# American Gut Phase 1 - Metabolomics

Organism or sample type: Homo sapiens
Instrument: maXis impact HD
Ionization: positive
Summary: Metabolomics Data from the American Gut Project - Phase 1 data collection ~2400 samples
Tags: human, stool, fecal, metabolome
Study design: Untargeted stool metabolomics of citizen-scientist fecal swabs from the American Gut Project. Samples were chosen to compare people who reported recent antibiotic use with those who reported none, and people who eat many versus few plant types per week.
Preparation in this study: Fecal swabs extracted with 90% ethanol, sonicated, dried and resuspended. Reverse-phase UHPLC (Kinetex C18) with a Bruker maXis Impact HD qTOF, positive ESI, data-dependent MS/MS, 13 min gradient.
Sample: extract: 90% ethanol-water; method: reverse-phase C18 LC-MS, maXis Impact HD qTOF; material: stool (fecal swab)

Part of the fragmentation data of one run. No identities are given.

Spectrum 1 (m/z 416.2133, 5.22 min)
m/z | relative abundance
119.0853 | 100
120.0889 | 15
135.0783 | 15
221.1493 | 5

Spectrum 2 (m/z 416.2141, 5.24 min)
m/z | relative abundance
107.0866 | 8
119.0853 | 100
120.0869 | 13
135.0804 | 13
281.1398 | 4
416.2182 | 4

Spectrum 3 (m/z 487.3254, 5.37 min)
m/z | relative abundance
81.0679 | 13
119.0875 | 10
133.0815 | 10
159.1166 | 13
215.1818 | 11
247.1720 | 23
263.1689 | 9
291.1962 | 11
402.1273 | 8
413.2530 | 10
419.1897 | 27
421.1303 | 9
426.1418 | 11
437.1856 | 10
442.1977 | 16
444.1457 | 12
485.3013 | 11
487.3268 | 100

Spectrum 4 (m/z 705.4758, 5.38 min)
m/z | relative abundance
133.0868 | 5
145.1004 | 6
211.1525 | 4
243.2090 | 8
275.1983 | 5
339.2698 | 10
357.2800 | 100
358.2821 | 19
375.2906 | 6
405.1581 | 4

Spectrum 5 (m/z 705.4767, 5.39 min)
m/z | relative abundance
149.1349 | 7
181.1223 | 5
195.1393 | 7
215.1773 | 6
221.1515 | 5
261.1849 | 5
339.2711 | 6
355.2675 | 12
357.2791 | 100
358.2867 | 28
359.2892 | 7
373.2757 | 6
375.2862 | 5
642.3163 | 6
703.4234 | 4

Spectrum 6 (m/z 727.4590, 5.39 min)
m/z | relative abundance
225.1695 | 10
252.1495 | 10
325.2105 | 8
358.2825 | 10
413.2636 | 20
414.2714 | 9
415.2818 | 100
416.2964 | 24
433.2952 | 17
434.3208 | 11
664.3146 | 9
665.3221 | 12
667.2914 | 7
699.3611 | 7
704.2997 | 8
721.2801 | 7
724.3237 | 24
725.3340 | 31

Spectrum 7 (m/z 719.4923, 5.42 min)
m/z | relative abundance
133.0886 | 8
135.1171 | 9
141.0899 | 6
163.1497 | 9
225.1657 | 7
247.1688 | 11
281.1868 | 9
285.1836 | 8
337.2528 | 10
355.2625 | 17
357.2808 | 100
358.2784 | 16
373.2757 | 17
374.2749 | 9
408.3074 | 8
410.3304 | 12
603.2899 | 7
641.3394 | 10

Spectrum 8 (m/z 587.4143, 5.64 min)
m/z | relative abundance
89.0609 | 7
133.0846 | 7
199.1698 | 100
200.1728 | 13
569.3882 | 18
570.3967 | 6
584.2706 | 9

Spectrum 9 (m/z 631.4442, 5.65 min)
m/z | relative abundance
133.0856 | 6
199.1692 | 100
200.1739 | 13
613.4158 | 10
631.4446 | 13

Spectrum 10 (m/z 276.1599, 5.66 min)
m/z | relative abundance
86.1033 | 2
146.0564 | 4
147.0968 | 2
160.1126 | 3
161.0833 | 2
163.1017 | 2
173.0464 | 3
201.1140 | 3
202.1238 | 9
203.1269 | 3
220.1019 | 2
221.1001 | 7
230.1140 | 2
260.1309 | 32
261.1326 | 17
262.1402 | 3
263.1458 | 3
276.1620 | 100

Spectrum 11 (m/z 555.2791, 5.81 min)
m/z | relative abundance
89.0593 | 9
121.1025 | 13
124.0801 | 7
129.0932 | 8
133.0838 | 10
163.1144 | 11
177.1296 | 12
188.1078 | 11
339.1511 | 11
379.1800 | 7
415.2579 | 17
436.2590 | 8
473.3471 | 18
495.2547 | 18
496.2556 | 8
553.2947 | 17
553.3765 | 7
555.2805 | 100

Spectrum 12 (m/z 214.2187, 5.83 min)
m/z | relative abundance
107.0849 | 11
116.1081 | 6
117.1090 | 7
156.0963 | 6
159.0893 | 7
214.2173 | 100

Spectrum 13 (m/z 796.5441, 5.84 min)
m/z | relative abundance
80.0537 | 4
133.0822 | 7
169.1045 | 4
199.1300 | 6
211.1469 | 6
215.1270 | 4
313.2101 | 5
461.2842 | 4
557.3132 | 4
638.9180 | 4
675.3547 | 6
675.4592 | 5
677.3709 | 5
739.3861 | 5
792.5797 | 5
793.5724 | 4
793.9642 | 5
796.5540 | 100

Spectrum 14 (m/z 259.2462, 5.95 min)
m/z | relative abundance
212.2387 | 5
230.2480 | 100
231.2510 | 26
240.2324 | 35
241.2367 | 9
259.2474 | 29

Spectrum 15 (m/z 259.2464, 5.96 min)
m/z | relative abundance
90.0562 | 5
212.2367 | 7
230.2480 | 100
231.2518 | 17
240.2328 | 50
241.2352 | 9
259.2462 | 22

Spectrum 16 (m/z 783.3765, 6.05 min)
m/z | relative abundance
89.0584 | 34
133.0846 | 11
145.1045 | 11
147.1167 | 13
541.3126 | 12
601.3005 | 15
603.3079 | 25
663.3375 | 18
719.3848 | 14
721.3910 | 19
722.3777 | 15
723.3594 | 46
724.3607 | 12
725.4027 | 14
779.3854 | 43
780.3910 | 29
781.3964 | 86
783.3818 | 100

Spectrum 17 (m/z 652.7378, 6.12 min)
m/z | relative abundance
89.0589 | 84
121.0641 | 30
124.0809 | 24
133.0852 | 100
144.0779 | 25
177.1132 | 64
199.0912 | 16
243.1558 | 32
247.2047 | 44
291.2342 | 27
407.2051 | 32
451.2314 | 36
495.2575 | 22
625.3512 | 16
645.4154 | 17
650.7479 | 61
651.0853 | 58
652.7303 | 99

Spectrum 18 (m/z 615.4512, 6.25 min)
m/z | relative abundance
89.0595 | 8
133.0855 | 9
227.2006 | 100
228.2044 | 14
597.4207 | 11
598.4263 | 4
615.4507 | 13

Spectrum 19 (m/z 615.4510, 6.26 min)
m/z | relative abundance
89.0595 | 9
133.0859 | 11
177.1118 | 6
227.2007 | 100
228.2041 | 18
597.4205 | 18
598.4233 | 7
615.4496 | 19

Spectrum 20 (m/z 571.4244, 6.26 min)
m/z | relative abundance
89.0597 | 5
133.0863 | 6
227.2008 | 100
228.2044 | 14
553.3952 | 11
554.4000 | 4
571.4257 | 8

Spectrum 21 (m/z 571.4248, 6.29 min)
m/z | relative abundance
89.0594 | 5
133.0858 | 7
177.1120 | 4
227.2007 | 100
228.2042 | 16
553.3952 | 14
554.3988 | 4
571.4248 | 9

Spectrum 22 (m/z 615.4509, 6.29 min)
m/z | relative abundance
89.0593 | 6
133.0852 | 6
227.2006 | 100
228.2042 | 15
597.4203 | 10
615.4522 | 12

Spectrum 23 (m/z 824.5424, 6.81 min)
m/z | relative abundance
89.0580 | 1
133.0829 | 2
177.1119 | 2
255.2332 | 4
256.2365 | 4
257.2356 | 2
595.3322 | 3
820.4987 | 2
820.5828 | 2
821.5980 | 1
824.5449 | 100

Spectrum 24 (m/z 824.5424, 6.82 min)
m/z | relative abundance
255.2333 | 3
256.2368 | 3
257.2355 | 1
595.3308 | 3
820.5999 | 2
821.5096 | 1
824.5427 | 100

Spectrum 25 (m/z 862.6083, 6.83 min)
m/z | relative abundance
89.0590 | 13
133.0871 | 10
255.2316 | 100
256.2354 | 16
862.6097 | 33

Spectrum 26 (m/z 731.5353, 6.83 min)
m/z | relative abundance
89.0597 | 7
133.0860 | 8
255.2324 | 100
256.2355 | 15
713.5076 | 6
731.5379 | 16

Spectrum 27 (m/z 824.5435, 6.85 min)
m/z | relative abundance
133.0861 | 2
177.1152 | 1
255.2328 | 4
256.2339 | 2
257.2383 | 2
595.3387 | 3
820.5104 | 1
820.5920 | 2
821.5246 | 2
824.5427 | 100

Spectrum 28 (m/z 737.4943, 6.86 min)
m/z | relative abundance
735.4875 | 100
737.4927 | 11

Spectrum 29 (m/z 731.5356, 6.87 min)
m/z | relative abundance
89.0597 | 6
133.0872 | 5
255.2323 | 100
256.2360 | 17
713.5037 | 6
731.5352 | 19

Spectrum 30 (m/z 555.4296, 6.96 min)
m/z | relative abundance
255.2324 | 100
256.2359 | 17
537.4025 | 14
538.4050 | 5
555.4308 | 7

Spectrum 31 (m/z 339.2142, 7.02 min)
m/z | relative abundance
76.0342 | 10
79.0542 | 6
153.0907 | 5
266.2596 | 5
337.2524 | 7
339.2154 | 100

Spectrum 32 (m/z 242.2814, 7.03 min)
m/z | relative abundance
85.1006 | 1
129.0684 | 1
143.1015 | 1
148.9505 | 1
183.1707 | 1
200.2052 | 2
202.1114 | 1
242.2843 | 100

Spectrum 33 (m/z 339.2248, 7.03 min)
m/z | relative abundance
177.1600 | 55
184.2119 | 97
211.0979 | 76
219.1772 | 64
225.0541 | 94
324.1159 | 67
337.2038 | 100
337.2446 | 76
337.3035 | 61

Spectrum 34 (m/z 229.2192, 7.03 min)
m/z | relative abundance
83.0499 | 10
85.1019 | 11
93.0660 | 8
103.0755 | 6
153.1306 | 7
160.9883 | 12
187.1685 | 8
191.1804 | 6
214.1211 | 8
229.2175 | 100

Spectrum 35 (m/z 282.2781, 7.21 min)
m/z | relative abundance
85.1015 | 89
97.1002 | 100
105.0703 | 51
107.0873 | 40
109.0994 | 83
115.0756 | 64
125.0923 | 62
129.1484 | 70
137.1322 | 60
153.1263 | 47
167.1385 | 51
185.1714 | 51
195.1724 | 68
203.8867 | 60
240.2725 | 40
242.2858 | 68
252.1303 | 98
259.8922 | 60

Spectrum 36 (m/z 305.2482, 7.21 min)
m/z | relative abundance
80.0578 | 53
85.0345 | 70
96.0905 | 58
107.0792 | 61
131.0807 | 63
133.0687 | 63
135.1146 | 96
147.1166 | 81
149.0955 | 100
163.1225 | 58
177.1619 | 70
191.1791 | 51
223.1291 | 67
223.1680 | 58
243.2102 | 53
269.2251 | 95
280.9086 | 60
287.2325 | 74

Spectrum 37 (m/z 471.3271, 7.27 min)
m/z | relative abundance
97.1011 | 6
133.0854 | 4
183.0982 | 9
209.1895 | 4
229.0410 | 5
233.2333 | 6
234.2320 | 6
237.2193 | 5
242.2784 | 6
307.2607 | 6
352.2319 | 6
353.1573 | 6
355.2907 | 6
370.7317 | 6
428.2630 | 5
430.1479 | 4
469.3103 | 10
471.3261 | 100

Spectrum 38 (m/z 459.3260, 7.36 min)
m/z | relative abundance
87.0470 | 7
89.0613 | 14
107.0710 | 5
109.1019 | 4
133.0848 | 11
160.1159 | 5
171.1489 | 4
177.1135 | 5
283.2640 | 86
284.2722 | 13
310.3127 | 8
457.3037 | 9
457.3506 | 100

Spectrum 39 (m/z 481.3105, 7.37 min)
m/z | relative abundance
83.0884 | 5
89.0594 | 26
109.1021 | 4
124.0794 | 4
133.0854 | 12
135.1013 | 4
140.1099 | 4
163.0951 | 4
177.1104 | 5
227.1739 | 4
239.2356 | 9
283.2633 | 100
284.2713 | 20
432.3478 | 4
471.0612 | 5
478.3911 | 4
479.3351 | 25
481.3070 | 86

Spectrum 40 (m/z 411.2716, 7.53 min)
m/z | relative abundance
156.1392 | 4
226.1818 | 6
293.2197 | 7
309.2558 | 5
376.1373 | 6
409.2959 | 6
411.2744 | 100

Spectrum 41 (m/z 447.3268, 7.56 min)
m/z | relative abundance
83.0897 | 5
98.9833 | 5
109.1017 | 4
183.1699 | 11
206.1398 | 5
255.2304 | 7
281.1509 | 6
283.2642 | 100
284.2661 | 21
290.2201 | 4
399.2323 | 5

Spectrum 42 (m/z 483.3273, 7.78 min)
m/z | relative abundance
481.3493 | 100
483.3297 | 12

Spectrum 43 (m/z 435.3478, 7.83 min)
m/z | relative abundance
85.1003 | 5
89.0438 | 4
98.9836 | 100
116.9948 | 12
163.0986 | 7
165.0787 | 5
227.1961 | 8
310.1211 | 5
320.8585 | 4
433.2880 | 7

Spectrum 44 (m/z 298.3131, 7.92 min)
m/z | relative abundance
81.0705 | 4
82.0672 | 5
151.0554 | 6
210.1177 | 6
255.8870 | 9
256.2645 | 98
256.3002 | 5
256.9818 | 7
257.2689 | 22
258.2727 | 4
267.2620 | 6
280.3094 | 6
298.3098 | 100

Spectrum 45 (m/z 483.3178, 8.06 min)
m/z | relative abundance
87.0460 | 100
97.0670 | 46
117.0883 | 32
227.2022 | 63
259.1153 | 42
277.1018 | 33
284.2646 | 54
311.2959 | 84
313.2798 | 40
327.1281 | 39
361.3418 | 46
422.2563 | 47
444.1357 | 37

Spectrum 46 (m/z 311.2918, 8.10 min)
m/z | relative abundance
83.0860 | 2
88.0769 | 4
95.0794 | 1
97.0911 | 2
99.0805 | 2
102.0831 | 2
112.0228 | 2
128.1390 | 2
137.1337 | 2
145.0879 | 2
181.1588 | 1
215.8562 | 2
265.2559 | 2
270.2832 | 3
292.3092 | 1
309.2778 | 2
309.3193 | 7
311.2956 | 100

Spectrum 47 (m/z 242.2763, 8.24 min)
m/z | relative abundance
85.1010 | 100
97.1018 | 19
163.1504 | 34
224.1290 | 18

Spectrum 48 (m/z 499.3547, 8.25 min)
m/z | relative abundance
80.0550 | 11
81.0672 | 10
97.1011 | 11
98.9835 | 26
111.1224 | 12
123.1191 | 14
133.0841 | 20
221.1382 | 13
231.0829 | 9
282.2457 | 10
373.2127 | 10
437.3615 | 10
443.3382 | 8
488.3475 | 13
496.3441 | 10
497.2625 | 13
497.3425 | 100
499.3522 | 21

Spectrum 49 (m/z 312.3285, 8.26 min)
m/z | relative abundance
109.1044 | 3
168.1071 | 3
195.1205 | 4
211.2068 | 5
235.1750 | 5
312.3264 | 100

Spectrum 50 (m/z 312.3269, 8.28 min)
m/z | relative abundance
99.1169 | 15
137.0567 | 7
149.1298 | 10
171.1194 | 8
183.1949 | 7
186.0920 | 5
234.0399 | 8
254.2388 | 8
269.0931 | 7
293.1064 | 6
310.2789 | 6
310.3161 | 10
312.3283 | 100

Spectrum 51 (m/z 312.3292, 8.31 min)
m/z | relative abundance
109.0893 | 4
151.1064 | 5
175.1098 | 5
267.2026 | 5
270.2751 | 8
277.2116 | 6
310.2794 | 5
310.3083 | 4
310.3323 | 4
312.3257 | 100

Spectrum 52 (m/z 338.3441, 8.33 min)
m/z | relative abundance
85.0298 | 6
85.1033 | 10
95.0840 | 6
99.1135 | 8
125.0948 | 11
125.1376 | 7
147.1084 | 7
172.1687 | 7
178.1698 | 8
223.2082 | 8
226.2162 | 7
234.2351 | 8
296.2544 | 6
298.3350 | 9
321.3130 | 13
322.3120 | 8
324.3925 | 9
338.3414 | 100

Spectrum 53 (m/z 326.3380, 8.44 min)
m/z | relative abundance
81.0721 | 10
83.0877 | 12
84.0804 | 9
162.9074 | 6
173.1360 | 10
175.0961 | 8
186.2211 | 6
191.1834 | 6
266.2869 | 7
282.3151 | 6
284.2948 | 100
285.3044 | 19
286.0880 | 6
303.2842 | 9
324.3269 | 14
326.3401 | 79

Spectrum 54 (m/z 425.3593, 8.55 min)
m/z | relative abundance
81.0674 | 3
87.0425 | 6
133.0911 | 3
163.0296 | 3
165.0903 | 5
173.0943 | 3
183.1614 | 4
187.0919 | 3
197.1237 | 5
258.0386 | 3
285.2498 | 5
308.1105 | 4
379.3078 | 4
386.0732 | 3
398.2224 | 3
406.3808 | 3
423.3115 | 16
425.3590 | 100

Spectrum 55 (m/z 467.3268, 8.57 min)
m/z | relative abundance
145.0435 | 48
166.0657 | 54
167.0746 | 54
195.1265 | 92
214.2619 | 60
227.1964 | 75
228.0178 | 50
238.8068 | 54
239.1451 | 50
373.1042 | 48
421.3477 | 62
438.2899 | 46
447.3998 | 85
448.3986 | 81
449.4008 | 48
449.4303 | 58
465.3621 | 100
465.4564 | 69

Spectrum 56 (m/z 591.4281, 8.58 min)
m/z | relative abundance
79.0558 | 8
117.0933 | 27
118.0973 | 9
131.0953 | 8
169.1939 | 8
173.1551 | 9
177.1526 | 8
199.1640 | 8
227.2000 | 27
309.3242 | 10
312.3053 | 9
320.1990 | 8
327.3341 | 11
588.3831 | 23
588.8914 | 27
589.3183 | 8
589.3975 | 19
591.4225 | 100

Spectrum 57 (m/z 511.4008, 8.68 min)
m/z | relative abundance
87.0413 | 5
99.0836 | 6
108.0864 | 5
255.2343 | 10
256.2720 | 6
284.2814 | 4
299.1413 | 4
341.3267 | 4
345.1482 | 5
356.3561 | 4
378.4170 | 5
437.2303 | 4
508.5486 | 10
509.3537 | 4
509.4951 | 6
509.5252 | 5
509.7831 | 4
511.3977 | 100

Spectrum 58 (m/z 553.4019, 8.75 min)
m/z | relative abundance
87.0423 | 6
89.0611 | 7
135.1011 | 5
169.1593 | 5
177.1627 | 6
187.1239 | 6
203.1221 | 6
233.2199 | 6
282.2853 | 9
311.3119 | 8
389.2472 | 10
435.3039 | 5
550.4257 | 8
550.6292 | 5
551.3560 | 10
551.4247 | 6
551.5090 | 12
553.4062 | 100

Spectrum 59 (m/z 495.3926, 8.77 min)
m/z | relative abundance
89.0599 | 6
98.9839 | 100
116.9923 | 8
189.1160 | 5
227.2080 | 4
267.1689 | 9
268.1736 | 7
283.2706 | 8
303.0959 | 5
435.3607 | 14
457.3422 | 7
492.5431 | 6

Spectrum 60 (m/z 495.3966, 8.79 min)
m/z | relative abundance
98.9838 | 100
99.1159 | 7
227.2062 | 7
267.1701 | 17
308.2034 | 4
435.3626 | 18
436.3749 | 5
493.2838 | 4
493.5627 | 4
